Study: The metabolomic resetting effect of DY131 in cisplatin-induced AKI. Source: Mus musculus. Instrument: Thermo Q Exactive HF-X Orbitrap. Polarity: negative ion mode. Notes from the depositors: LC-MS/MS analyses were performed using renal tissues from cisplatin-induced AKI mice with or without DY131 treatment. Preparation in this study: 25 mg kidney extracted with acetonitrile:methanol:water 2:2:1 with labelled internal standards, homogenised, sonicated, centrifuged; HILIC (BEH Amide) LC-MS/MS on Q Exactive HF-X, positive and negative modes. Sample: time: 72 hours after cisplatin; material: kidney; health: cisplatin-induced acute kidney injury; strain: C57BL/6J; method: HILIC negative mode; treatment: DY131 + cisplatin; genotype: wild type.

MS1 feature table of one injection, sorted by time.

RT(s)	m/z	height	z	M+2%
137	250.056	5.2e4	-	-
138	137.034	1.8e5	-	-
138	78.918	3.1e4	-	-
139	235.973	3.2e4	-	-
140	258.025	3.2e4	-	-
141	278.052	1.8e5	-	-
141	83.024	1.3e5	-	-
141	275.051	7.3e4	-	-
141	698.512	5.8e4	-	-
141	322.114	2.9e4	-	-
141	381.078	2.6e4	-	-
142	768.545	1.4e5	-	-
142	846.619	1.2e5	-	-
142	279.035	9.2e4	-	-
142	191.978	6.7e4	-	-
142	92.024	4.9e4	-	-
142	930.568	3.6e4	-	-
143	820.600	1.2e5	-	-
143	265.056	7.5e4	-	-
143	207.024	4.5e4	-	-
144	700.527	8.4e4	-	-
144	772.527	6.5e4	-	-
144	158.060	3.1e4	-	-
145	742.538	2.0e5	1	-
145	112.050	1.8e5	-	-
145	802.595	1.1e5	-	-
145	804.611	8.5e4	-	-
145	189.003	7.0e4	-	-
145	814.558	6.5e4	-	-
145	228.009	5.3e4	-	-
145	187.096	4.1e4	-	-
145	216.106	3.6e4	-	-
145	185.154	3.0e4	-	-
146	115.039	1.4e5	-	-
146	476.278	3.2e4	-	-
147	122.023	6.9e4	-	-
147	324.077	3.9e4	-	-
147	605.405	3.1e4	-	-
147	170.045	2.4e4	-	-
148	254.175	5.9e4	-	-
148	803.600	5.9e4	-	-
148	468.858	3.2e4	-	-
148	499.246	2.8e4	-	-
149	790.562	1.2e5	1	-
149	97.039	9.1e4	-	-
150	718.537	4.3e4	-	-
150	234.975	2.4e4	-	-
150	511.303	4.9e4	-	-
150	280.236	2.6e4	-	-
151	112.014	2.1e5	-	-
151	226.012	1.5e5	-	-
151	182.012	7.4e4	-	-
151	472.852	4.6e4	-	-
151	258.116	3.5e4	-	-
151	347.025	3.1e4	-	-
151	214.108	2.7e4	-	-
152	714.506	1.8e5	1	-
152	136.942	1.5e5	-	-
152	95.951	1.4e5	-	-
152	125.928	6.5e4	-	-
152	716.520	6.2e4	-	-
152	470.855	6.2e4	-	-
152	248.080	6.2e4	-	-
152	78.918	3.6e4	-	-
153	174.011	5.1e4	-	-
154	257.077	2.0e5	-	-
154	256.191	1.8e5	-	-
154	297.152	1.6e5	-	-
154	86.024	1.2e5	-	-
154	237.061	8.6e4	-	-
154	330.046	7.3e4	-	-
155	185.021	2.2e5	-	-
155	156.990	1.4e5	-	-
155	226.996	1.4e5	-	-
155	251.078	8.2e4	-	-
155	228.993	6.4e4	-	-
155	276.036	5.0e4	-	-
155	124.039	4.7e4	-	-
156	254.015	1.1e5	-	-
156	253.031	9.2e4	-	-
156	156.000	6.5e4	-	-
156	283.083	5.7e4	-	-
156	734.475	4.9e4	-	-
157	121.998	1.6e5	-	-
157	189.052	1.3e5	-	-
157	192.050	6.4e4	-	-
157	235.973	6.0e4	-	-
158	71.013	2.4e5	-	-
158	139.001	1.6e5	-	-
158	84.008	1.0e5	-	-
158	187.019	7.4e4	-	-
158	299.098	7.1e4	-	-
158	207.050	5.8e4	-	-
158	179.996	5.3e4	-	-
158	94.029	4.8e4	-	-
158	239.076	3.8e4	-	-
159	202.090	2.0e5	-	-
159	765.505	2.0e5	-	-
159	323.088	1.4e5	-	-
159	234.061	7.2e4	-	-
159	162.040	5.4e4	-	-
159	124.606	1.2e5	-	-
159	226.144	1.2e5	-	-
160	783.517	2.3e5	-	-
160	179.037	1.0e5	-	-
160	172.024	6.4e4	-	-
160	157.991	5.6e4	-	-
161	936.574	1.2e5	-	-
161	437.074	7.2e4	-	-
162	169.007	9.4e4	-	-
162	267.108	9.4e4	-	-
162	737.476	9.3e4	-	-
162	256.236	8.0e4	-	-
162	271.075	4.1e4	-	-
163	206.154	7.6e4	-	-
164	156.004	4.4e4	-	-
165	170.020	9.3e4	-	-
166	244.976	1.7e5	-	-
166	187.087	1.3e5	-	-
166	529.256	1.2e5	-	-
166	293.176	1.1e5	-	-
166	154.036	8.7e4	-	-
166	143.107	8.6e4	-	-
166	116.034	8.4e4	-	-
166	303.232	6.0e4	-	-
167	245.093	1.8e5	-	-
167	227.201	3.5e4	-	-
168	206.048	2.0e5	-	-
168	112.050	1.8e5	-	-
168	822.565	1.4e5	-	-
168	275.052	3.9e4	-	-
169	726.543	1.7e5	-	-
169	823.566	1.3e5	-	-
169	469.100	6.8e4	-	-
169	234.976	4.0e4	-	-
170	300.920	1.4e5	-	-
170	752.519	1.4e5	-	-
170	302.917	1.2e5	-	-
170	437.074	4.5e4	-	-
171	479.277	7.2e4	-	-
172	114.018	1.9e5	-	-
172	126.030	6.7e4	-	-
174	718.537	1.2e5	-	-
174	224.165	8.0e4	-	-
175	986.606	1.6e5	-	-
175	702.541	1.1e5	-	-
175	394.037	6.8e4	-	-
176	1002.637	2.3e5	1	-
176	333.093	1.5e5	-	-
176	164.034	1.3e5	-	-
176	1010.607	1.3e5	-	-
176	289.067	1.1e5	-	-
176	147.988	1.1e5	-	-
176	127.014	8.1e4	-	-
176	1008.593	8.0e4	-	-
176	417.077	2.3e5	-	-
176	182.045	2.1e5	-	-
176	465.098	1.8e5	-	-
176	378.116	1.8e5	-	-
176	347.072	1.7e5	-	-
176	355.088	1.5e5	-	-
176	131.993	1.2e5	-	-
176	96.959	9.3e4	-	-
176	358.088	6.4e4	-	-
176	162.040	5.6e4	-	-
177	108.044	2.2e5	-	-
177	100.003	1.6e5	-	-
177	85.028	1.5e5	-	-
177	420.054	8.1e4	-	-
178	204.066	2.3e5	-	-
178	115.039	1.7e5	-	-
178	401.050	1.6e5	-	-
178	161.044	1.1e5	-	-
178	410.087	1.1e5	-	-
178	163.017	6.8e4	-	-
179	128.034	1.7e5	-	-
179	130.086	1.2e5	-	-
179	71.013	4.9e4	-	-
180	592.363	9.5e4	-	-
180	174.991	7.4e4	-	-
181	126.030	6.9e4	-	-
182	450.205	2.2e5	-	-
182	168.913	1.6e5	-	-
183	770.530	1.4e5	-	-
183	826.550	1.0e5	-	-
184	96.969	2.2e5	-	-
184	840.531	1.7e5	-	-
185	794.546	2.2e5	-	-
185	191.019	1.6e5	-	-
185	191.978	1.3e5	-	-
186	259.022	2.4e5	-	-
186	327.180	1.9e5	-	-
186	107.035	1.6e5	-	-
187	201.033	1.4e5	-	-
187	123.901	1.3e5	-	-
188	245.093	1.2e5	-	-
189	339.115	2.3e5	-	-
189	845.630	1.9e5	1	-
189	210.982	1.7e5	-	-
190	197.092	1.6e5	-	-
